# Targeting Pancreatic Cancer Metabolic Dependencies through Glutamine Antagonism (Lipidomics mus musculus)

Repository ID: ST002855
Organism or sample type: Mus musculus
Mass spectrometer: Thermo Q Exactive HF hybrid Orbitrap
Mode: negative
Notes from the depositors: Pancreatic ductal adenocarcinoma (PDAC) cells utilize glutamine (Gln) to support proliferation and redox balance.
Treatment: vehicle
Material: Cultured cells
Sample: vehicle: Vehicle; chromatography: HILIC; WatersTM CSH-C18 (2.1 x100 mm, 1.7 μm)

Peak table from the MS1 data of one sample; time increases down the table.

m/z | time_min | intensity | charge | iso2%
1073.8475 | 18.85 | 6.3e4 | 1 | -
405.2235 | 18.85 | 3.0e4 | - | -
370.2447 | 18.85 | 1.1e4 | - | -
425.1032 | 18.85 | 1.0e4 | - | -
405.8197 | 18.85 | 1.0e4 | - | -
707.6934 | 18.85 | 6.4e3 | - | -
492.7944 | 18.85 | 6.3e3 | - | -
417.3224 | 18.88 | 4.3e4 | - | -
353.2163 | 18.88 | 2.2e4 | - | -
1118.8661 | 18.88 | 1.0e4 | 1 | -
378.1538 | 18.88 | 9.6e3 | - | -
473.2104 | 18.88 | 8.6e3 | - | -
394.2961 | 18.88 | 7.4e3 | - | -
411.2705 | 18.88 | 6.9e3 | - | -
509.1470 | 18.90 | 1.8e4 | - | -
459.1617 | 18.90 | 1.1e4 | - | -
1044.8578 | 18.90 | 7.7e3 | - | -
1101.8786 | 18.90 | 6.6e3 | 1 | -
494.1064 | 18.92 | 5.5e4 | - | -
593.1613 | 18.92 | 1.7e4 | - | -
1013.8265 | 18.92 | 1.4e4 | 1 | -
596.5461 | 18.92 | 1.2e4 | - | -
382.1309 | 18.92 | 7.3e3 | - | -
373.3145 | 18.94 | 2.9e4 | - | -
788.4084 | 18.94 | 1.7e4 | 1 | 70
432.8385 | 18.94 | 1.0e4 | - | -
372.9722 | 18.94 | 9.2e3 | - | -
1109.8605 | 18.94 | 8.0e3 | 1 | 83
1136.8792 | 18.94 | 7.9e3 | 1 | -
384.1408 | 18.94 | 7.4e3 | - | -
434.8355 | 18.94 | 7.4e3 | - | -
463.7781 | 18.94 | 6.8e3 | - | -
1049.8040 | 18.94 | 6.6e3 | - | -
352.2132 | 18.96 | 7.1e4 | - | -
641.4463 | 18.96 | 5.6e4 | 1 | -
977.7635 | 18.96 | 4.7e4 | 1 | 54
1075.8511 | 18.96 | 2.7e4 | 1 | -
1004.7824 | 18.96 | 2.7e4 | 1 | -
494.2220 | 18.96 | 2.3e4 | - | -
397.1080 | 18.96 | 2.0e4 | - | -
